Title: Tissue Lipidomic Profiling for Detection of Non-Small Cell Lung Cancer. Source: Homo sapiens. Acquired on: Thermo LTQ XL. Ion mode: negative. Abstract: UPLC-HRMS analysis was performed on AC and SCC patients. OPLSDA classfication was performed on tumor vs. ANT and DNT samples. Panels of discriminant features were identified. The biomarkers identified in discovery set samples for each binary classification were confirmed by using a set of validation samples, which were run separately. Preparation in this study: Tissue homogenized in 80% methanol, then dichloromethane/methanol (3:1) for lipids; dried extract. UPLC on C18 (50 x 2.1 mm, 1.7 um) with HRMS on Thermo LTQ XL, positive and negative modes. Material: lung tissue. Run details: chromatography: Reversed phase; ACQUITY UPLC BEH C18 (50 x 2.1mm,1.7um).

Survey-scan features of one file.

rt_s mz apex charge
876 109.039 3.6e4 -
878 988.772 3.2e5 1
878 680.655 1.5e5 1
878 944.731 1.0e5 1
878 1079.750 1.0e5 1
878 918.715 6.9e4 1
878 1053.734 5.2e4 -
878 112.418 3.9e4 -
880 1026.774 1.5e5 1
880 1105.764 4.4e4 1
882 1063.789 5.3e4 1
882 212.910 4.9e4 -
882 107.023 4.3e4 -
882 1087.791 4.1e4 -
884 990.782 8.6e4 1
884 225.012 4.6e4 -
884 1052.789 4.4e4 1
884 826.669 3.5e4 -
885 790.653 3.0e5 1
885 856.680 1.9e5 -
885 739.656 1.6e5 1
885 714.636 1.1e5 1
885 805.577 3.0e4 -
887 938.757 1.4e5 1
887 1025.778 6.3e4 -
887 999.761 6.2e4 1
889 964.773 1.0e5 1
889 206.850 5.2e4 -
889 722.471 3.0e4 -
889 118.898 2.9e4 -
889 206.020 2.8e4 -
890 248.960 4.1e5 -
890 180.858 1.4e5 -
890 299.918 1.1e5 -
890 170.832 9.2e4 -
890 178.858 9.2e4 -
890 180.972 8.9e4 -
890 197.962 8.9e4 -
890 174.860 8.4e4 -
890 212.849 8.3e4 -
890 177.859 8.3e4 -
890 295.064 7.8e4 -
890 176.858 7.7e4 -
890 256.954 7.3e4 -
890 168.835 7.0e4 -
890 195.024 6.7e4 -
890 407.168 6.6e4 -
890 210.848 6.6e4 -
890 377.085 6.4e4 -
890 182.860 6.2e4 -
890 209.849 6.0e4 -
890 179.859 5.1e4 -
890 154.972 4.8e4 -
890 172.829 4.7e4 -
890 182.855 4.5e4 -
890 208.848 4.4e4 -
890 214.850 4.0e4 -
890 214.845 3.7e4 -
890 146.964 3.6e4 -
890 211.849 3.5e4 -
890 376.085 3.0e4 -
892 468.135 8.0e4 -
892 1032.800 5.6e4 1
892 132.866 5.0e4 -
892 862.685 4.9e4 1
892 146.034 3.9e4 -
892 226.978 3.1e4 -
894 725.682 3.2e4 -
895 840.684 1.7e5 1
895 982.783 1.0e5 1
896 735.478 8.2e4 2
896 1008.799 5.2e4 1
896 1081.764 3.0e4 -
898 814.667 3.1e4 -
899 710.470 5.4e4 2
899 1130.824 3.7e4 2
901 209.009 3.5e4 -
904 1017.807 5.0e4 1
907 1131.842 1.4e5 1
907 966.789 7.8e4 1
908 1163.347 4.0e4 -
910 204.988 4.2e4 -
912 238.891 9.7e4 -
912 1115.848 5.7e4 1
914 1162.847 5.3e4 1
914 1010.815 3.7e4 1
915 1041.808 7.9e4 1
921 1133.859 1.4e5 1
923 1119.909 3.3e4 1
923 1107.842 3.2e4 1
924 737.493 1.7e5 2
924 1164.356 5.4e4 2
925 724.485 5.6e5 2
925 736.485 9.4e4 2
925 711.478 5.9e4 2
925 1150.847 3.9e4 2
925 1176.862 3.4e4 -
926 1117.864 1.3e5 1
928 1178.370 3.6e4 -
928 231.999 3.4e4 -
929 1091.848 7.1e4 1
934 1105.865 4.5e4 1
935 265.147 1.4e5 -
936 1135.873 9.8e4 1
936 339.199 4.3e4 -
936 311.168 4.0e4 -
936 1087.852 3.3e4 1
936 1131.886 3.0e4 -
937 1177.364 4.1e4 2
937 1178.874 4.1e4 2
939 223.010 4.6e4 -
939 186.933 3.2e4 -
940 468.135 2.2e5 1
940 191.019 1.0e5 -
940 735.478 6.9e4 2
940 1166.873 6.8e4 2
940 1121.923 6.0e4 1
940 325.184 4.8e4 -
940 1095.910 3.4e4 -
941 187.941 5.1e5 -
941 725.492 3.8e5 2
941 1119.879 1.8e5 1
941 738.501 1.5e5 2
941 308.098 1.4e5 -
941 164.993 1.2e5 -
941 470.151 9.9e4 1
941 232.930 8.5e4 -
941 1165.363 7.3e4 1
941 1151.853 6.5e4 2
941 176.993 6.5e4 -
941 204.999 6.4e4 -
941 712.485 5.5e4 2
941 750.543 4.7e4 -
941 390.869 4.5e4 -
941 710.470 4.1e4 2
941 229.915 4.1e4 -
941 1179.881 3.2e4 2
942 139.006 3.8e5 -
942 1093.862 9.3e4 1
942 713.492 7.7e4 2
942 133.013 7.3e4 -
942 306.083 5.0e4 -
942 206.020 4.1e4 -
942 229.936 4.1e4 -
942 954.848 3.9e4 1
942 233.929 2.9e4 -
943 194.020 3.8e4 -
945 188.941 4.7e4 -
949 1089.869 3.9e4 1
952 206.850 7.7e4 -
952 230.031 3.3e4 -
953 180.858 1.8e5 -
953 178.858 1.2e5 -
953 176.858 9.0e4 -
953 180.855 4.2e4 -
953 201.801 4.1e4 -
954 212.849 1.3e5 -
954 174.860 1.3e5 -
954 177.859 1.2e5 -
954 210.848 8.4e4 -
954 209.849 8.4e4 -
954 182.860 8.3e4 -
954 179.859 7.7e4 -
954 208.848 6.7e4 -
954 182.855 5.5e4 -
954 214.850 5.4e4 -
954 179.855 3.7e4 -
955 197.807 3.7e5 -
955 195.810 3.0e5 -
957 199.804 1.9e5 -
957 136.014 1.9e5 -
957 404.104 1.3e5 -
957 183.999 4.3e4 -
957 211.849 4.2e4 -
957 164.835 3.9e4 -
957 207.975 3.8e4 -
957 244.082 3.6e4 -
957 201.076 3.0e4 -
958 115.919 5.2e5 -
958 139.006 3.9e5 1
958 377.085 3.3e5 1
958 116.927 2.7e5 -
958 257.818 2.0e5 -
958 255.821 2.0e5 -
958 136.890 1.7e5 -
958 341.108 1.6e5 1
958 288.072 1.6e5 -
958 188.887 9.4e4 -
958 156.893 9.1e4 -
958 187.888 8.8e4 -
958 124.006 7.6e4 -
958 222.877 7.5e4 -
958 158.977 7.4e4 -
958 152.009 7.3e4 -
958 151.013 7.3e4 -
958 164.894 7.2e4 -
958 737.493 7.1e4 -
958 167.835 6.3e4 -
958 169.833 6.2e4 -
958 157.010 6.1e4 -
958 223.984 6.1e4 -
958 161.893 5.9e4 -
958 146.044 5.4e4 -
958 220.876 5.4e4 -
958 204.956 5.2e4 -
958 161.884 4.9e4 -
958 192.889 4.8e4 -
958 168.004 4.7e4 -
958 167.009 4.6e4 -
958 117.927 4.6e4 -
958 221.841 4.0e4 -
958 722.512 4.0e4 -
958 118.898 3.9e4 -
958 226.965 3.8e4 -
958 144.896 3.7e4 -
958 300.919 3.5e4 -
958 727.506 3.4e4 -
958 240.870 3.4e4 -
958 132.029 3.2e4 -
958 221.878 3.2e4 -
958 219.015 3.1e4 -
958 171.830 2.9e4 -
959 174.955 3.7e5 -
959 256.954 1.8e5 -
959 217.047 1.6e5 -
959 162.892 1.5e5 -
959 387.114 1.4e5 1
959 725.491 1.4e5 2
959 190.887 1.3e5 -
959 159.892 1.0e5 -
959 162.838 9.3e4 -
959 176.825 8.8e4 -
959 242.943 8.4e4 -
959 306.937 7.9e4 -
959 361.163 7.3e4 -
959 227.076 6.9e4 -
959 144.922 6.4e4 -
959 163.060 6.2e4 -
959 129.018 6.0e4 -
959 210.949 5.6e4 -
959 219.878 4.9e4 -
959 186.887 4.8e4 -
959 216.879 4.5e4 -
959 185.005 4.3e4 -
959 230.955 4.2e4 -
959 136.871 3.6e4 -
959 140.898 3.5e4 -
959 1166.370 3.4e4 2
959 298.069 3.3e4 -
959 350.145 3.1e4 -
959 280.938 2.9e4 -
959 224.879 2.8e4 -
960 174.828 2.5e5 -
960 136.998 2.1e5 -
960 160.891 1.1e5 -
960 160.841 9.5e4 -
960 127.036 8.5e4 -
960 100.932 8.2e4 -
960 367.906 6.9e4 -
960 259.816 6.9e4 -
960 219.844 6.7e4 -
960 129.974 6.0e4 -
960 102.955 6.0e4 -
960 158.892 5.8e4 -
960 165.018 5.3e4 -
960 219.044 5.2e4 -
960 1134.881 4.0e4 -
960 946.835 3.7e4 -
960 947.839 3.7e4 -
960 1123.937 3.6e4 1
960 121.942 3.6e4 -
960 139.997 3.6e4 -
960 309.172 3.4e4 -
960 310.931 3.3e4 -
960 132.899 3.2e4 -
960 180.004 3.1e4 -
960 207.102 3.1e4 -
960 264.063 3.0e4 -
960 115.002 3.0e4 -
960 162.029 3.0e4 -
960 205.839 2.9e4 -
960 159.978 2.9e4 -
960 207.836 2.8e4 -
961 134.893 5.3e5 -
961 299.918 2.4e5 -
961 132.866 8.3e4 -
961 1108.867 8.2e4 1
961 184.889 6.9e4 -
961 237.026 6.3e4 -
961 189.888 5.2e4 -
961 956.865 5.1e4 1
961 146.897 4.2e4 -
961 1153.867 3.5e4 -
961 122.034 3.3e4 -
963 146.964 3.2e5 -
963 455.101 2.4e5 1
963 187.025 4.5e4 -
964 119.945 9.7e4 -
965 150.888 4.5e4 -
965 262.768 3.6e4 -
966 135.893 6.3e4 -
966 214.845 4.1e4 -
970 255.928 4.7e4 -
972 247.035 3.9e4 -
975 144.026 2.6e5 -
975 296.067 5.4e4 -
975 211.882 3.4e4 -
975 378.918 3.3e4 -
976 103.975 1.2e5 -
976 376.085 1.2e5 -
976 274.981 8.5e4 -
976 101.979 8.2e4 -
978 1136.899 4.7e4 1
979 334.075 3.6e4 -
979 243.952 3.3e4 -
979 161.977 3.2e4 -
981 1086.882 4.7e4 1
983 134.893 2.5e5 -
983 246.852 3.9e4 -
983 248.949 3.8e4 -
983 408.171 2.9e4 -
985 248.849 5.1e4 -
988 119.006 3.4e4 -
990 224.802 3.0e4 -
1002 135.030 1.5e5 -
1008 113.987 8.8e4 -
1012 135.030 1.3e5 -
1026 112.981 3.4e4 -
1029 138.018 8.3e4 -
1032 135.030 1.3e5 -
1047 135.030 1.3e5 -
1050 126.969 3.1e5 -
1056 135.030 1.3e5 -
1069 124.998 5.6e5 -
